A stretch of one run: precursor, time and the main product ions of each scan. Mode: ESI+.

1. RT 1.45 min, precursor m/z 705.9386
major:
644.0073
moderate:
170.9752 318.0507 438.9173 554.1769 556.9955 574.4877 579.0607 582.0329 602.0184 602.9977 643.8359 645.0147 646.0208

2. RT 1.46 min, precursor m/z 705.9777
major:
644.0099 705.9852
moderate:
251.8415 279.1014 397.4752 460.9844 499.9214 602.0220 626.4996 641.0016 643.8995 645.0131
minor:
392.4570 618.0177

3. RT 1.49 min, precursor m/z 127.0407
major:
127.0383
moderate:
84.9604 102.9703 120.9799
minor:
84.0478 85.0315 85.0628 86.9647 97.9923 109.0017 117.9466 123.0318

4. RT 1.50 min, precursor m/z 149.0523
major:
84.9620 95.9714 99.0044 105.0387 117.0402 117.0876 120.9791 122.0085 122.0315 123.8580 131.0001 137.0410

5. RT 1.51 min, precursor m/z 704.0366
major:
644.0070
moderate:
431.8027 526.5491 538.0160 571.7947 602.0175 623.0040 643.5933 645.0144 645.3818
minor:
412.9597 582.0209 622.0730 646.0094

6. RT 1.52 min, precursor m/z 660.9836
major:
249.9379 328.0059 351.1597 389.9050 436.9659 446.4884 482.9754 540.0117 601.9930 613.0833 622.0255 623.0637 641.0135 660.9888

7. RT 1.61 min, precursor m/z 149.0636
major:
105.0341
moderate:
86.0620 107.0362 116.9683 122.0248 130.0070 131.9919 132.0108

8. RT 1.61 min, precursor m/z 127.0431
major:
84.9619
moderate:
83.0498 84.0451 84.9441 85.9632 102.9675 108.0417 109.0289

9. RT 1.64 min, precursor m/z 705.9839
major:
644.0095
moderate:
183.0120 249.9897 310.2957 517.0860 551.8812 559.4348 602.0234 627.5101 643.9081 645.0097 705.9848
minor:
125.0580 648.2195

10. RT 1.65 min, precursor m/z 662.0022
major:
622.0256
moderate:
227.9233 289.9435 316.9513 352.0076 399.0939 413.9782 420.2090 476.0166 539.9944 557.9568 641.0139 651.5399 659.9860

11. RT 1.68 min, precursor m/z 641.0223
major:
562.0257 602.0196 603.0261
moderate:
142.9191 245.9326 268.9181 270.0219 287.9486 338.1085 435.9802 525.9235 526.9243 548.9288 630.7015

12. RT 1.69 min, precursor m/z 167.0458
major:
84.9598
moderate:
81.0352 97.9926 102.9709 108.0131 120.9814 138.9902 143.9964 150.0642 151.0095 155.0185 162.0029 162.9701 163.0088

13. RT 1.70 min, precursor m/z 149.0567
major:
105.0335 149.0602
moderate:
81.0325 88.9482 97.0035 99.0081 102.9719 106.0436 114.0940 118.0079 122.0223 126.9958 130.0092 131.9956

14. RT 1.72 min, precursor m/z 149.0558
major:
149.0583
moderate:
88.9497 96.0183 97.9875 105.0346 107.0911 114.9722 122.0203 125.0373 126.9735 130.0039 132.0031 138.0488 138.9720

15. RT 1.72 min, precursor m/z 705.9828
major:
644.0091
moderate:
311.9553 588.0381 602.0298 622.0292 643.8982 644.9750 645.0082 704.4299 705.9835
minor:
321.2126 334.9879 399.4247 687.0491

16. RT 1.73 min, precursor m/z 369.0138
major:
205.1957 209.9737 223.0178 225.9567 235.0743 238.9573 327.1201 333.1467 345.0053 348.6620 348.7447 349.0313 349.0614 351.2733

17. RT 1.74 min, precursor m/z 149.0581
major:
149.0606
moderate:
93.0745 105.0346 105.9587 122.0189 123.9843 125.9601 126.0329 127.0085 129.0263 130.0318 130.0818 132.0042 139.9833

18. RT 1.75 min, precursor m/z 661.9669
major:
622.0272
moderate:
301.9626 332.9300 336.9502 352.6646 373.9634 391.9701 425.8683 518.0057 540.0052 602.0151 620.4582 641.0122 659.9814

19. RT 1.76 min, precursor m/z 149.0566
major:
149.0579
moderate:
84.9595 89.9410 91.0546 105.0422 122.0178 130.0871 131.9975
minor:
99.0006

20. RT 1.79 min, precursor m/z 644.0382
major:
602.0206 641.0054 641.5042
moderate:
247.9274 287.1556 290.9559 302.0641 391.9939 446.9397 501.1557 572.9482 578.8528 582.0432 641.9969

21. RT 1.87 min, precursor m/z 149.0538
major:
88.9528 105.0338 113.0611 113.9635 114.0249 116.0257 117.0568 122.0209 130.0058 132.0018 132.1017

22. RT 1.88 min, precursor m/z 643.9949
major:
602.0168 602.0577 641.0079 641.5122
moderate:
125.9997 186.9712 212.9146 246.9517 277.1095 311.9100 329.9648 335.0201 543.7877 579.9525

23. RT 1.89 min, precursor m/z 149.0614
major:
122.0194 149.0592
moderate:
98.9562 104.0121 105.0376 107.0446 117.0178 118.0605 138.0261 144.9627
minor:
116.9623

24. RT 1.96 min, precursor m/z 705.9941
major:
644.0132 705.9861
moderate:
84.0833 300.9951 313.8461 465.2031 559.7910 602.0318 602.0680 622.0319 641.0121 644.1356 645.0131 687.9920

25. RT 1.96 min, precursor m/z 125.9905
major:
84.9607
moderate:
81.0706 120.9797

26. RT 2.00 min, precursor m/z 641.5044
major:
164.0824 215.0769 260.9365 306.7236 338.9478 393.9695 455.9880 478.8935 511.1347 546.7973 582.0226 602.0265 606.3978 622.0096

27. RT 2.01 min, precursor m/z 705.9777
major:
644.0101 705.9776
moderate:
86.0989 220.9445 253.8806 308.9375 330.9463 446.3055 457.9999 458.8179 602.0248 645.0302 657.9700 685.9791

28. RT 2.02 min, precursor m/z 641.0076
major:
477.9918 602.0196 640.9999
moderate:
168.0656 304.2711 325.1599 325.8738 367.4278 389.1565 429.9277 498.0068 518.0047 571.0558 603.0247

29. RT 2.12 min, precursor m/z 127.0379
major:
84.9588 127.0373
moderate:
85.9602 102.9726 120.9789
minor:
108.0423

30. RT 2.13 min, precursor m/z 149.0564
major:
88.0186 105.0340 130.0006 130.0881 132.0047 142.9884
moderate:
99.0785 104.0081 121.0232 127.9886 128.0186 131.9717

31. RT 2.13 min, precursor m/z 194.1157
major:
135.0429 194.1162
moderate:
125.9648 133.0856 136.0471 151.0926 152.9621 163.0181 167.0008 172.9352 173.0351 176.0748 176.9396 182.0394

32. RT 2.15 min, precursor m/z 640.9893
major:
602.0226
moderate:
98.0310 231.8974 245.9656 248.9786 252.9355 274.0069 288.9141 292.2726 315.9048 317.1790 440.1721 508.9776 622.0438

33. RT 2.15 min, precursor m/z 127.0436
major:
82.0688 84.9624 90.0226 98.0590 102.9677 103.9742 108.0388 109.0297

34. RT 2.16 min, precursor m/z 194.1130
major:
135.0453 194.1166
moderate:
118.9541 123.1195 153.0521 162.0532 171.9533 173.0120 175.1225 177.0161 190.9891
minor:
167.0149

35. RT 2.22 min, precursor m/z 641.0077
major:
602.0220 641.0079
moderate:
231.0005 307.0386 322.1298 332.0266 372.2221 451.1720 455.9871 471.4115 475.0884 522.0030 537.9091 622.0217

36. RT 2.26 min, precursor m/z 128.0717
major:
83.0503 87.0105 115.9710 128.0715

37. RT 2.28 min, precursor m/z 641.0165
major:
602.0203 641.0085
moderate:
167.0185 216.8859 221.9303 287.9265 337.0961 347.9133 370.0846 426.7399 438.9538 520.0122 541.5566 561.9410

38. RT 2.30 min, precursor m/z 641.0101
major:
602.0207 641.0058
moderate:
284.8597 393.9641 410.9856 411.2588 417.0998 513.9465 522.9460 582.0273 590.1448 604.0408 609.5645 637.9761

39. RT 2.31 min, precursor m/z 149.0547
major:
122.0173 126.0251 126.0431 127.0255 130.0474 132.0053 137.0412 144.0569

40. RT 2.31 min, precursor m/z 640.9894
major:
514.7019 538.0121 602.0280 640.9966
moderate:
278.9817 295.9648 391.0264 402.9687 447.9450 488.4399 497.9907 513.9823 520.9744 540.0157

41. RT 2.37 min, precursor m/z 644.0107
major:
644.0115
moderate:
641.0038
minor:
393.9652 398.9649 416.9500 602.0226 622.0305 641.4626 641.5024 641.9924

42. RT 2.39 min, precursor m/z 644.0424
major:
562.0248 582.0286 602.0189 617.9710 622.0140 641.0068 641.4991
moderate:
224.9886 250.9197 379.2047 602.0643 603.0386 637.9713 642.0169

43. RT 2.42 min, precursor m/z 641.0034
major:
602.0250 641.0030
moderate:
204.9844 235.0069 252.9323 294.9550 296.9016 296.9747 333.9443 338.9440 354.9675 369.2864 486.0434 538.0080

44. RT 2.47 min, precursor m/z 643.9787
major:
156.0167 311.9402 321.9872 373.9745 602.0294 641.0065 641.5048
moderate:
127.8968 257.9304 309.9507 387.2415 594.1459 622.0354 637.9625

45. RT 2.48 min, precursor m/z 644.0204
major:
602.0261 641.0033 641.5156
moderate:
210.9189 248.9790 293.9300 314.9728 346.8852 393.9699 455.4611 573.5305 582.0118 637.9744 641.2260

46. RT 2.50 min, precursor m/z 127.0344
major:
84.9607 127.0379
moderate:
82.0595 84.0823 84.9459 102.9724 109.0365 110.0594 120.9840

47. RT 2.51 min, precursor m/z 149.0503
major:
77.0389 99.0243 107.0180 113.9922 120.0220 122.0192 130.0892 131.9259 132.0062 136.0316
moderate:
140.0281

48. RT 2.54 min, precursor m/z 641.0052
major:
641.0043
moderate:
264.9505 288.9389 371.9672 381.9741 388.9121 404.9750 416.0088 464.8843 524.8361 533.3574 541.9929 602.0176 622.0183

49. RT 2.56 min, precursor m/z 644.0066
major:
644.0113
moderate:
602.0285 640.9988 641.5079
minor:
265.9413 303.7697 307.9527 381.2686 461.4936 494.9373 567.5242 570.0233 631.2996 642.0027

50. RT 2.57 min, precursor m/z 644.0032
major:
644.0120
moderate:
602.0255 641.0030
minor:
304.8957 367.0638 388.2605 416.9622 435.9974 471.9577 521.9998 560.2755 641.3729 641.5072 641.9974

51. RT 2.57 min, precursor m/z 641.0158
major:
602.0178
moderate:
193.0746 277.2361 290.9267 353.9035 355.0739 371.9656 418.9219 492.5714 518.0081 551.7792 582.0223 603.0325 626.3510

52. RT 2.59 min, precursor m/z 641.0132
major:
602.0153 641.0040
moderate:
188.0139 255.9418 274.9328 351.1482 355.9943 452.9015 477.9854 485.7273 514.0733 540.0173 560.8132 562.0015

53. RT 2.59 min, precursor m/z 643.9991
major:
602.0261 641.0028
moderate:
204.9734 246.9283 247.9059 250.9775 264.9803 289.9413 307.9647 351.9574 540.9515 561.9933 581.9967 592.0059

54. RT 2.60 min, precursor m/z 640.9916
major:
196.9576 200.7962 227.9601 231.0512 290.0098 297.9921 429.0735 444.8613 518.0033 521.9995 542.0226 583.4326 602.0275 629.3015

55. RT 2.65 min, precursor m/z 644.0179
major:
644.0123
moderate:
602.0218 641.0004
minor:
146.0904 218.0414 245.9126 254.9330 331.1760 455.4774 497.9890 561.9953 582.0255 609.2729 641.5151

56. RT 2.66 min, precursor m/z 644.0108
major:
644.0117
moderate:
602.0205 640.9966
minor:
258.9765 274.9883 373.9534 506.9138 533.9796 538.0077 562.0133 562.7850 577.6566 601.2919 641.5063

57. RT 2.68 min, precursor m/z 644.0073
major:
644.0120
moderate:
602.0226 641.0016 641.5088
minor:
185.9039 258.9919 390.8923 499.2532 537.0682 558.8495 566.9294 571.8744 603.0314 622.0275

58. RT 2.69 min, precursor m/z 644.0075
major:
644.0104
moderate:
602.0155 641.0047 641.5082
minor:
207.1207 248.9777 287.9575 319.0350 392.8384 394.1025 468.9650 572.9215 621.9925 637.9829

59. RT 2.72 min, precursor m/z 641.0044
major:
641.0002
moderate:
237.9610 243.9415 244.9255 257.1257 307.9940 313.9718 332.9536 366.1404 434.8644 450.0855 480.8690 582.0195 602.0194

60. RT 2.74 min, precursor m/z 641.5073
major:
426.4116 519.8783 602.0245 622.0378 637.9766
moderate:
273.0759 288.9350 289.9441 330.9453 407.0546 435.9639 436.9710 455.9729 582.0131

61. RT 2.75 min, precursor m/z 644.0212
major:
644.0123
moderate:
602.0217 637.9766 641.0038 641.4922
minor:
246.9745 327.9925 338.0129 342.9556 441.1977 474.9232 545.6608 582.0315 603.0251

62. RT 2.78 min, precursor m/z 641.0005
major:
582.0175 602.0178 641.0018
moderate:
186.9632 189.0043 228.9007 257.0221 295.0310 327.9971 332.9422 337.0910 417.0980 435.9720 437.4815

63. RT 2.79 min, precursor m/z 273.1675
major:
273.1655
moderate:
149.0990 195.1400 208.0203 220.0182 226.9510 231.0201 235.2054 239.1668 249.8777 250.9370 266.9103 271.1566 271.2926

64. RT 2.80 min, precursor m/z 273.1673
major:
273.1663
moderate:
123.0846 206.7580 212.9721 217.0477 221.1069 242.0665
minor:
149.1370 175.0267 202.9532 249.0353 264.0767

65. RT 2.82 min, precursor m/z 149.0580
major:
149.0584
moderate:
87.9582 104.9947 105.0326 105.9507 107.0254 120.8619 122.0172 127.0015 132.0039
minor:
116.9737

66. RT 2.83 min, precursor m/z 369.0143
major:
86.0409 133.1039 178.0223 247.9331 268.9202 287.0210 298.1884 310.9071 313.9225 326.2226 329.9465 348.6803 352.9254 357.9962

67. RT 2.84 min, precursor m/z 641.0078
major:
602.0256 641.0083
moderate:
248.9189 284.9526 382.8958 390.9342 473.9878 493.7646 521.0737 521.5836 561.9993 582.0106 603.0065 637.9752

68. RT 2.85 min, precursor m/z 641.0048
major:
385.3622 602.0219 640.9980
moderate:
248.9223 287.9567 358.0736 360.9810 431.9124 452.4429 506.9293 521.9979 524.3917 582.0062 602.0738

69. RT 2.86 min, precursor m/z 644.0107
major:
644.0094
moderate:
641.0031 641.5070
minor:
329.0048 378.1305 462.7720 490.8310 538.8566 564.8595 579.6910 602.0223 622.0292 640.8249 641.4490

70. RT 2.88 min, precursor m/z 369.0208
major:
95.0826 136.0432 214.0367 242.9430 247.9318 288.9934 297.9939 303.0170 306.9924 307.6954 333.3374 348.0095 357.9914 360.0154

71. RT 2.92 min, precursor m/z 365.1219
major:
136.0508 159.0049 160.0343 162.9208 214.9911 217.0693 238.8907 245.9349 267.0652 277.1338 287.0683 318.9530 340.9739 363.1380

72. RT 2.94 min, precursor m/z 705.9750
major:
644.0146
moderate:
83.0589 359.9359 452.9098 482.8437 574.9721 602.0233 618.2360 622.0314 639.9921 644.8538 644.9985 646.0516 685.9793

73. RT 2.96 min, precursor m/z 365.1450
major:
87.0452 113.0338 116.0007 124.0652 175.1161 177.0108 242.9038 243.0570 299.9841 304.0414 304.9719 337.2075 358.0295 363.1733

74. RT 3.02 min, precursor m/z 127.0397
major:
84.9611 127.0394
moderate:
84.0104 102.9729 110.1029

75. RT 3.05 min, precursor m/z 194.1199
major:
194.1182
moderate:
83.0834 101.0232 107.9547 123.1031 149.1347 151.0976 160.0911 167.1594 168.0317 170.0368 179.9928
minor:
153.9507 168.0997

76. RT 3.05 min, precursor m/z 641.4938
major:
455.9863 602.0291 622.0266 641.4852
moderate:
246.9847 264.9824 289.9377 303.1195 309.9854 333.9754 371.6985 438.5368 522.9431 581.9931

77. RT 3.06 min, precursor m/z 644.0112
major:
644.0099
moderate:
602.0283 640.9950
minor:
125.9867 178.9696 278.8971 444.8593 464.9350 467.5056 540.0044 542.6902 545.9742 596.3443 640.8484

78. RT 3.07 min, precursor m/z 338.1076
major:
338.1096
moderate:
126.0533 133.0868 149.1156 173.1045 199.0028 227.9145 238.9849 268.9539 291.9898 293.1670 307.8712 321.9637 324.9436

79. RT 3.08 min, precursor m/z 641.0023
major:
216.0201 366.4062 373.9762 435.9666 474.8912 497.0241 562.0152 575.1603 582.0143 602.0186
moderate:
184.9608 225.9878 419.1770 600.9730

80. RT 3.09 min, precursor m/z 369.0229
major:
265.9411 273.0315 317.9990 347.3364 349.0024 349.2281
moderate:
173.0922 188.1138 266.9980 312.0314 330.2837 348.7075 350.0178 354.4262

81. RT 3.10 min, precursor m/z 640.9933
major:
288.9596 309.2454 412.9998 430.0376 455.9935 518.0029 602.0187 637.9543
moderate:
161.0039 319.1899 476.0011 512.0488 521.9924 604.0222

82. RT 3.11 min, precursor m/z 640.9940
major:
602.0161 641.0005
moderate:
315.0000 331.9593 353.6735 357.0967 407.9705 420.9523 452.4836 479.9884 485.0132 517.9972 537.9562 542.0070

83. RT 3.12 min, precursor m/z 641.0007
major:
602.0237 641.0018
moderate:
189.0022 237.0294 245.9453 432.8536 449.0009 541.9938 562.0112 582.0344 604.9806 605.9338 610.5846 617.9630

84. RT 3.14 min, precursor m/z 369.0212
major:
80.0535 89.0619 167.9371 255.0905 281.9335 283.0856 310.9299 316.2848 339.2195 348.7140 349.0068 349.2374 349.3707 360.0165

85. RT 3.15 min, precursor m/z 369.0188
major:
101.0247 148.1217 187.9590 203.9034 228.9308 238.9304 247.9308 248.0489 328.7070 329.9637 337.0242 339.2252 341.2188 349.0170

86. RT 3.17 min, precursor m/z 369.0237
major:
89.0625 105.0312 138.9848 207.0152 216.0576 232.9938 234.9024 246.0325 247.2105 320.7197 321.0234 349.0050 352.9756 353.9581

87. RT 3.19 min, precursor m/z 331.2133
major:
149.0600
moderate:
105.0336 139.0048 168.9090 177.0230 203.0257 219.1310 231.9717 270.9146 278.9677 287.9443 305.8901 313.0760 320.0824

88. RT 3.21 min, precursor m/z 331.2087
major:
149.0598 331.2067
moderate:
199.1155 201.0476 201.1697 233.0040 235.9714 247.0049 265.0719 265.9871 266.0763 284.9283 287.9827 313.0401

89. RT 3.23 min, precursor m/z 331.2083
major:
149.0594 331.2066
moderate:
150.0649
minor:
165.0049 165.1074 226.9741 235.0107 237.0336 239.2457 266.0328 271.0800 307.8568 308.9543 329.1978

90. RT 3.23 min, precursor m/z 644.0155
major:
644.0113
moderate:
602.0250 622.0192 641.0056 642.5064
minor:
232.9004 247.9330 272.1175 473.9173 556.8856 563.8420 575.0739 603.0201 641.1862

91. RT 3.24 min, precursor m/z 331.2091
major:
331.2096
moderate:
149.0584 329.1886
minor:
84.9590 85.0670 95.0519 104.9231 147.9953 150.0640 175.9828 195.0179 200.0932 239.0386 314.0400

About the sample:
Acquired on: impact
Run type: blank
Method: C18 reverse phase, ESI positive, Maxis Impact HD
Data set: Malawi Legume Study
Keywords: Stool, metabolomics
Accession: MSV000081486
